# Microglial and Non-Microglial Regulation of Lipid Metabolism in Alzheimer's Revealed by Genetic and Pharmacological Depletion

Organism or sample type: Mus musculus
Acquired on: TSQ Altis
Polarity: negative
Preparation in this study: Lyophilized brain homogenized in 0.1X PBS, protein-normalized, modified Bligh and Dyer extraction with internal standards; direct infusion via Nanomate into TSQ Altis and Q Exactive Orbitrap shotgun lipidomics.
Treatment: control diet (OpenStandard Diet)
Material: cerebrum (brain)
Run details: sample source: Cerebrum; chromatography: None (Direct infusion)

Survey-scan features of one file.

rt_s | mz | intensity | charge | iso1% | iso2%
16 | 664.5 | 4.9e4 | - | - | -
16 | 732.3 | 4.7e4 | - | - | -
16 | 676.1 | 4.4e4 | - | - | -
16 | 622.3 | 4.0e4 | - | - | -
16 | 931.7 | 3.9e4 | - | - | -
16 | 905.7 | 3.9e4 | - | - | -
16 | 655.7 | 3.5e4 | - | - | -
16 | 984.7 | 3.3e4 | - | - | -
16 | 981.0 | 2.9e4 | - | - | -
17 | 630.1 | 6.9e4 | - | - | -
17 | 602.6 | 6.6e4 | - | - | -
17 | 702.8 | 6.6e4 | - | - | -
17 | 667.5 | 6.6e4 | - | - | -
17 | 668.6 | 5.7e4 | - | - | -
17 | 817.3 | 5.6e4 | - | - | -
17 | 862.0 | 4.9e4 | - | - | -
17 | 721.4 | 4.6e4 | - | - | -
17 | 768.1 | 4.6e4 | - | - | -
17 | 696.0 | 4.4e4 | - | - | -
17 | 733.0 | 4.4e4 | - | - | -
17 | 787.2 | 4.0e4 | - | - | -
17 | 977.8 | 4.0e4 | - | - | -
17 | 845.1 | 3.8e4 | - | - | -
17 | 643.2 | 3.7e4 | - | - | -
17 | 944.2 | 3.4e4 | - | - | -
17 | 903.9 | 3.4e4 | - | - | -
17 | 911.3 | 3.4e4 | - | - | -
17 | 618.6 | 3.3e4 | - | - | -
17 | 975.1 | 3.0e4 | - | - | -
17 | 960.9 | 3.0e4 | - | - | -
17 | 936.1 | 2.3e4 | - | - | -
18 | 752.7 | 8.0e4 | - | - | -
18 | 838.2 | 6.6e4 | - | - | -
18 | 740.6 | 6.3e4 | - | - | -
18 | 648.7 | 6.2e4 | - | - | -
18 | 764.7 | 6.0e4 | - | - | -
18 | 761.6 | 5.9e4 | - | - | -
18 | 649.5 | 5.9e4 | - | - | -
18 | 676.9 | 5.6e4 | - | - | -
18 | 654.6 | 5.1e4 | - | - | -
18 | 917.6 | 4.7e4 | - | - | -
18 | 611.4 | 4.7e4 | - | - | -
18 | 946.8 | 3.6e4 | - | - | -
18 | 954.4 | 3.1e4 | - | - | -
18 | 858.0 | 3.0e4 | - | - | -
18 | 893.8 | 2.5e4 | - | - | -
18 | 772.3 | 6.9e4 | - | - | -
18 | 715.8 | 6.3e4 | - | - | -
18 | 840.1 | 6.1e4 | - | - | -
18 | 670.8 | 6.0e4 | - | - | -
18 | 737.0 | 5.9e4 | - | - | -
18 | 658.0 | 5.9e4 | - | - | -
18 | 616.8 | 5.7e4 | - | - | -
18 | 694.9 | 5.5e4 | - | - | -
18 | 714.2 | 5.3e4 | - | - | -
18 | 908.8 | 5.3e4 | - | - | -
18 | 855.2 | 5.2e4 | - | - | -
18 | 978.4 | 5.0e4 | - | - | -
18 | 712.2 | 4.8e4 | - | - | -
18 | 722.8 | 4.7e4 | - | - | -
18 | 968.0 | 4.7e4 | - | - | -
18 | 976.4 | 4.5e4 | 1 | 60 | -
18 | 939.3 | 4.4e4 | 1 | 85 | -
18 | 782.1 | 4.1e4 | - | - | -
18 | 970.6 | 4.0e4 | - | - | -
18 | 881.3 | 3.9e4 | - | - | -
18 | 937.8 | 3.8e4 | - | - | -
18 | 934.5 | 3.1e4 | - | - | -
18 | 981.9 | 3.1e4 | - | - | -
18 | 997.7 | 3.0e4 | - | - | -
18 | 891.3 | 2.7e4 | - | - | -
19 | 681.6 | 8.5e4 | - | - | -
19 | 709.5 | 8.5e4 | - | - | -
19 | 720.9 | 7.2e4 | - | - | -
19 | 771.6 | 6.6e4 | - | - | -
19 | 680.7 | 6.0e4 | - | - | -
19 | 742.1 | 5.6e4 | - | - | -
19 | 670.1 | 5.5e4 | - | - | -
19 | 648.1 | 5.2e4 | - | - | -
19 | 798.7 | 5.0e4 | - | - | -
19 | 992.1 | 4.8e4 | - | - | -
19 | 851.9 | 4.6e4 | - | - | -
19 | 875.9 | 4.6e4 | - | - | -
19 | 973.8 | 4.4e4 | - | - | -
19 | 853.7 | 4.4e4 | - | - | -
19 | 928.0 | 4.4e4 | - | - | -
19 | 799.3 | 3.7e4 | - | - | -
19 | 987.6 | 3.6e4 | 1 | 87 | -
19 | 951.9 | 3.5e4 | - | - | -
19 | 995.4 | 3.4e4 | - | - | -
19 | 994.2 | 2.9e4 | - | - | -
20 | 821.5 | 8.6e4 | - | - | -
20 | 698.7 | 7.4e4 | - | - | -
20 | 687.9 | 7.1e4 | - | - | -
20 | 662.9 | 7.1e4 | - | - | -
20 | 723.3 | 7.0e4 | - | - | -
20 | 757.6 | 6.8e4 | - | - | -
20 | 742.8 | 6.7e4 | - | - | -
20 | 620.5 | 6.7e4 | - | - | -
20 | 777.0 | 6.7e4 | - | - | -
20 | 762.3 | 6.5e4 | - | - | -
20 | 680.1 | 6.3e4 | - | - | -
20 | 639.4 | 6.1e4 | - | - | -
20 | 961.5 | 5.5e4 | - | - | -
20 | 853.3 | 5.0e4 | - | - | -
20 | 985.2 | 4.9e4 | - | - | -
20 | 988.0 | 4.8e4 | 1 | 65 | -
20 | 919.7 | 4.6e4 | - | - | -
20 | 854.2 | 4.5e4 | - | - | -
20 | 621.5 | 4.4e4 | - | - | -
20 | 830.6 | 4.3e4 | - | - | -
20 | 915.4 | 4.3e4 | - | - | -
20 | 929.6 | 4.3e4 | - | - | -
20 | 903.4 | 3.9e4 | - | - | -
20 | 924.0 | 3.9e4 | 1 | 72 | -
20 | 914.0 | 3.2e4 | - | - | -
21 | 790.9 | 1.1e5 | - | - | -
21 | 606.9 | 8.5e4 | - | - | -
21 | 642.6 | 8.2e4 | - | - | -
21 | 610.8 | 7.4e4 | - | - | -
21 | 819.5 | 7.0e4 | - | - | -
21 | 824.9 | 6.8e4 | - | - | -
21 | 613.4 | 6.6e4 | - | - | -
21 | 734.3 | 6.2e4 | - | - | -
21 | 712.8 | 6.1e4 | - | - | -
21 | 840.9 | 5.9e4 | 1 | 81 | -
21 | 615.1 | 5.9e4 | - | - | -
21 | 920.4 | 5.9e4 | - | - | -
21 | 696.6 | 5.9e4 | - | - | -
21 | 801.8 | 5.8e4 | - | - | -
21 | 831.5 | 5.8e4 | - | - | -
21 | 706.7 | 5.7e4 | - | - | -
21 | 913.7 | 5.6e4 | - | - | -
21 | 690.7 | 5.6e4 | - | - | -
21 | 811.4 | 5.4e4 | - | - | -
21 | 823.7 | 5.3e4 | - | - | -
21 | 640.7 | 5.2e4 | - | - | -
21 | 896.7 | 5.1e4 | - | - | -
21 | 968.4 | 5.0e4 | 1 | 85 | -
21 | 605.8 | 5.0e4 | - | - | -
21 | 960.4 | 4.8e4 | - | - | -
21 | 995.0 | 4.6e4 | - | - | -
21 | 982.6 | 4.4e4 | 1 | 61 | -
21 | 609.1 | 4.3e4 | - | - | -
21 | 900.4 | 4.3e4 | - | - | -
21 | 948.5 | 4.3e4 | - | - | -
21 | 754.1 | 4.3e4 | - | - | -
21 | 887.1 | 4.1e4 | - | - | -
21 | 827.9 | 3.8e4 | - | - | -
21 | 871.3 | 3.7e4 | - | - | -
21 | 984.5 | 3.4e4 | - | - | -
21 | 991.3 | 3.2e4 | - | - | -
21 | 997.9 | 3.1e4 | - | - | -
22 | 666.4 | 7.9e4 | - | - | -
22 | 651.8 | 7.5e4 | 1 | 65 | -
22 | 815.0 | 7.3e4 | - | - | -
22 | 633.0 | 6.8e4 | 1 | 61 | -
22 | 620.8 | 6.8e4 | - | - | -
22 | 755.5 | 6.7e4 | - | - | -
22 | 739.6 | 6.6e4 | - | - | -
22 | 668.9 | 6.3e4 | - | - | -
22 | 781.6 | 6.3e4 | - | - | -
22 | 823.4 | 6.1e4 | - | - | -
22 | 785.1 | 6.0e4 | - | - | -
22 | 698.1 | 5.5e4 | - | - | -
22 | 731.9 | 5.3e4 | - | - | -
22 | 813.6 | 5.2e4 | - | - | -
22 | 854.7 | 4.9e4 | - | - | -
22 | 918.0 | 4.6e4 | - | - | -
22 | 717.9 | 4.5e4 | - | - | -
22 | 975.8 | 4.5e4 | - | - | -
22 | 952.4 | 4.2e4 | - | - | -
22 | 967.5 | 4.2e4 | - | - | -
22 | 998.5 | 3.7e4 | - | - | -
22 | 937.5 | 3.6e4 | 1 | 76 | -
22 | 774.5 | 1.0e5 | - | - | -
22 | 749.0 | 8.3e4 | - | - | -
22 | 694.4 | 8.0e4 | - | - | -
22 | 622.7 | 7.4e4 | - | - | -
22 | 618.8 | 6.9e4 | - | - | -
22 | 806.7 | 6.6e4 | - | - | -
22 | 643.8 | 6.5e4 | - | - | -
22 | 608.7 | 6.2e4 | - | - | -
22 | 704.7 | 6.1e4 | - | - | -
22 | 635.8 | 6.1e4 | - | - | -
22 | 672.7 | 6.0e4 | - | - | -
22 | 866.8 | 6.0e4 | 1 | 71 | -
22 | 710.2 | 6.0e4 | - | - | -
22 | 639.9 | 6.0e4 | - | - | -
22 | 729.1 | 5.9e4 | - | - | -
22 | 623.6 | 5.8e4 | - | - | -
22 | 607.9 | 5.7e4 | - | - | -
22 | 609.9 | 5.6e4 | - | - | -
22 | 603.9 | 5.5e4 | - | - | -
22 | 650.0 | 5.5e4 | - | - | -
22 | 898.1 | 5.4e4 | 1 | 82 | -
22 | 721.4 | 5.4e4 | - | - | -
22 | 870.9 | 5.1e4 | 1 | 61 | -
22 | 849.3 | 5.0e4 | - | - | -
22 | 932.1 | 5.0e4 | - | - | -
22 | 971.6 | 4.9e4 | - | - | -
22 | 946.5 | 4.9e4 | 1 | 66 | -
22 | 629.7 | 4.7e4 | - | - | -
22 | 937.0 | 4.5e4 | - | - | -
22 | 897.3 | 4.2e4 | - | - | -
22 | 979.5 | 4.2e4 | - | - | -
22 | 873.4 | 3.9e4 | - | - | -
22 | 925.6 | 3.8e4 | - | - | -
22 | 902.2 | 3.4e4 | - | - | -
23 | 678.1 | 9.2e4 | - | - | -
23 | 656.1 | 7.7e4 | - | - | -
23 | 627.0 | 7.4e4 | - | - | -
23 | 700.6 | 7.0e4 | - | - | -
23 | 735.9 | 6.8e4 | - | - | -
23 | 667.1 | 6.7e4 | - | - | -
23 | 615.8 | 6.5e4 | - | - | -
23 | 783.5 | 6.4e4 | - | - | -
23 | 993.8 | 6.1e4 | - | - | -
23 | 663.6 | 6.1e4 | - | - | -
23 | 697.7 | 6.0e4 | - | - | -
23 | 660.8 | 5.9e4 | - | - | -
23 | 702.3 | 5.9e4 | - | - | -
23 | 601.8 | 5.7e4 | - | - | -
23 | 675.6 | 5.6e4 | - | - | -
23 | 644.5 | 5.5e4 | - | - | -
23 | 807.7 | 5.5e4 | - | - | -
23 | 843.4 | 5.3e4 | 1 | 75 | -
23 | 831.0 | 5.1e4 | - | - | -
23 | 647.5 | 5.0e4 | - | - | -
23 | 927.2 | 5.0e4 | - | - | -
23 | 983.1 | 4.9e4 | - | - | -
23 | 877.6 | 4.9e4 | - | - | -
23 | 941.2 | 4.8e4 | - | - | -
23 | 963.8 | 4.7e4 | - | - | -
23 | 912.6 | 4.6e4 | - | - | -
23 | 926.3 | 4.5e4 | - | - | -
23 | 958.8 | 4.4e4 | - | - | -
23 | 980.6 | 4.3e4 | - | - | -
23 | 800.1 | 4.2e4 | - | - | -
23 | 847.4 | 4.0e4 | - | - | -
23 | 947.2 | 3.9e4 | - | - | -
23 | 973.1 | 3.7e4 | - | - | -
23 | 932.6 | 3.2e4 | - | - | -
23 | 989.6 | 3.2e4 | 1 | 95 | -
23 | 977.8 | 3.1e4 | - | - | -
24 | 671.7 | 8.6e4 | - | - | -
24 | 604.8 | 8.0e4 | - | - | -
24 | 794.2 | 7.9e4 | - | - | -
24 | 797.2 | 7.6e4 | - | - | -
24 | 644.8 | 7.5e4 | - | - | -
24 | 664.9 | 7.3e4 | - | - | -
24 | 649.2 | 6.9e4 | - | - | -
24 | 657.1 | 6.9e4 | - | - | -
24 | 785.8 | 6.8e4 | - | - | -
24 | 652.9 | 6.8e4 | - | - | -
24 | 723.7 | 6.7e4 | - | - | -
24 | 668.0 | 6.7e4 | - | - | -
24 | 986.8 | 6.2e4 | - | - | -
24 | 627.8 | 6.1e4 | - | - | -
24 | 655.0 | 5.8e4 | - | - | -
24 | 744.0 | 5.8e4 | - | - | -
24 | 660.3 | 5.8e4 | - | - | -
24 | 955.3 | 5.7e4 | - | - | -
24 | 877.1 | 5.7e4 | - | - | -
24 | 900.9 | 5.5e4 | - | - | -
24 | 825.4 | 5.5e4 | - | - | -
24 | 614.2 | 5.4e4 | - | - | -
24 | 669.6 | 5.3e4 | - | - | -
24 | 690.3 | 5.2e4 | - | - | -
24 | 921.3 | 5.2e4 | - | - | -
24 | 724.5 | 5.0e4 | - | - | -
24 | 918.6 | 4.7e4 | - | - | -
24 | 945.4 | 4.1e4 | - | - | -
24 | 905.8 | 3.8e4 | 1 | 91 | -
24 | 996.0 | 3.8e4 | - | - | -
24 | 855.8 | 3.7e4 | - | - | -
24 | 956.6 | 3.4e4 | - | - | -
25 | 724.1 | 8.2e4 | - | - | -
25 | 707.6 | 7.6e4 | - | - | -
25 | 808.5 | 7.2e4 | - | - | -
25 | 699.1 | 7.1e4 | - | - | -
25 | 630.8 | 7.0e4 | - | - | -
25 | 612.8 | 6.8e4 | - | - | -
25 | 736.7 | 6.8e4 | - | - | -
25 | 674.7 | 6.6e4 | - | - | -
25 | 673.4 | 6.6e4 | - | - | -
25 | 695.5 | 6.5e4 | - | - | -
25 | 868.4 | 5.9e4 | - | - | -
25 | 682.7 | 5.8e4 | - | - | -
25 | 869.3 | 5.7e4 | 1 | 84 | -
25 | 780.4 | 5.7e4 | 1 | 73 | -
25 | 735.4 | 5.6e4 | - | - | -
25 | 787.6 | 5.6e4 | - | - | -
25 | 641.1 | 5.5e4 | - | - | -
25 | 880.3 | 5.4e4 | - | - | -
25 | 617.6 | 5.2e4 | - | - | -
25 | 634.2 | 5.0e4 | - | - | -
25 | 914.6 | 4.8e4 | - | - | -
25 | 817.9 | 4.8e4 | - | - | -
25 | 951.5 | 4.4e4 | - | - | -
25 | 966.5 | 3.9e4 | - | - | -
25 | 962.9 | 3.5e4 | - | - | -
25 | 950.6 | 3.2e4 | - | - | -
26 | 658.7 | 9.8e4 | - | - | -
26 | 624.7 | 8.6e4 | - | - | -
26 | 810.7 | 8.0e4 | - | - | -
26 | 681.3 | 7.4e4 | - | - | -
26 | 653.7 | 6.7e4 | - | - | -
26 | 731.2 | 6.7e4 | - | - | -
26 | 733.7 | 6.3e4 | - | - | -
26 | 672.1 | 6.1e4 | - | - | -
26 | 732.7 | 5.9e4 | - | - | -
26 | 661.7 | 5.8e4 | - | - | -
26 | 606.2 | 5.7e4 | - | - | -
26 | 640.4 | 5.4e4 | - | - | -
26 | 706.0 | 5.1e4 | - | - | -
26 | 916.0 | 4.9e4 | 1 | 85 | -
26 | 935.9 | 4.6e4 | - | - | -
26 | 650.9 | 4.6e4 | - | - | -
26 | 638.3 | 4.3e4 | - | - | -
26 | 953.9 | 3.9e4 | - | - | -
26 | 981.1 | 3.7e4 | - | - | -
26 | 988.4 | 2.6e4 | - | - | -
26 | 769.2 | 6.6e4 | - | - | -
26 | 942.1 | 6.5e4 | - | - | -
26 | 697.1 | 6.0e4 | - | - | -
26 | 682.2 | 5.9e4 | - | - | -
26 | 865.4 | 5.7e4 | - | - | -
26 | 845.9 | 5.6e4 | - | - | -
26 | 718.6 | 5.5e4 | - | - | -
26 | 963.3 | 5.4e4 | - | - | -
26 | 665.7 | 5.4e4 | - | - | -
26 | 739.3 | 5.4e4 | - | - | -
26 | 800.8 | 5.0e4 | - | - | -
26 | 829.2 | 4.9e4 | - | - | -
26 | 976.8 | 4.7e4 | - | - | -
26 | 992.7 | 4.5e4 | - | - | -
26 | 774.1 | 4.4e4 | - | - | -
26 | 638.0 | 4.3e4 | - | - | -
26 | 946.0 | 3.9e4 | - | - | -
26 | 910.4 | 3.8e4 | - | - | -
26 | 874.1 | 3.2e4 | - | - | -
27 | 684.2 | 1.1e5 | - | - | -
27 | 693.5 | 9.3e4 | - | - | -
27 | 832.3 | 5.8e4 | - | - | -
27 | 759.9 | 5.5e4 | - | - | -
27 | 604.3 | 5.3e4 | - | - | -
27 | 934.2 | 3.7e4 | - | - | -
27 | 999.1 | 3.7e4 | - | - | -
28 | 788.8 | 1.0e5 | - | - | -
28 | 810.4 | 7.9e4 | - | - | -
28 | 808.8 | 7.3e4 | - | - | -
28 | 889.6 | 6.7e4 | - | - | -
28 | 662.3 | 6.4e4 | - | - | -
28 | 634.9 | 6.0e4 | - | - | -
28 | 923.4 | 5.6e4 | - | - | -
28 | 860.1 | 4.5e4 | - | - | -
28 | 805.9 | 4.5e4 | - | - | -
28 | 967.8 | 4.1e4 | - | - | -
28 | 868.7 | 3.8e4 | - | - | -
28 | 956.0 | 3.4e4 | - | - | -
29 | 738.8 | 7.1e4 | - | - | -
29 | 852.6 | 5.3e4 | 1 | 66 | -
29 | 626.2 | 5.3e4 | - | - | -
29 | 631.3 | 5.2e4 | - | - | -
29 | 681.6 | 5.2e4 | - | - | -
29 | 736.3 | 5.0e4 | - | - | -
29 | 613.1 | 4.9e4 | - | - | -
29 | 959.7 | 4.0e4 | - | - | -
29 | 943.8 | 3.9e4 | - | - | -
29 | 965.0 | 3.6e4 | - | - | -
30 | 639.1 | 6.5e4 | - | - | -
30 | 780.7 | 5.8e4 | - | - | -
30 | 802.8 | 4.9e4 | - | - | -
30 | 903.0 | 4.6e4 | - | - | -
30 | 933.5 | 4.2e4 | - | - | -
30 | 851.5 | 3.8e4 | - | - | -
30 | 935.1 | 3.4e4 | - | - | -
30 | 946.8 | 3.0e4 | - | - | -
30 | 819.0 | 6.2e4 | - | - | -
30 | 602.2 | 5.6e4 | - | - | -
30 | 673.8 | 5.2e4 | - | - | -
30 | 696.0 | 4.6e4 | - | - | -
30 | 917.8 | 4.4e4 | - | - | -
30 | 661.3 | 4.2e4 | - | - | -
30 | 914.8 | 4.1e4 | - | - | -
30 | 998.6 | 2.9e4 | - | - | -
31 | 754.7 | 7.4e4 | - | - | -
31 | 752.9 | 7.4e4 | - | - | -
31 | 737.1 | 5.8e4 | - | - | -
31 | 952.1 | 4.1e4 | - | - | -
31 | 682.5 | 4.1e4 | - | - | -
31 | 931.2 | 4.1e4 | - | - | -
31 | 898.7 | 3.5e4 | - | - | -
31 | 983.2 | 3.1e4 | - | - | -
31 | 973.0 | 3.0e4 | - | - | -
31 | 828.8 | 2.5e4 | - | - | -
32 | 616.1 | 5.8e4 | - | - | -
32 | 855.4 | 5.8e4 | - | - | -
32 | 814.5 | 5.4e4 | - | - | -
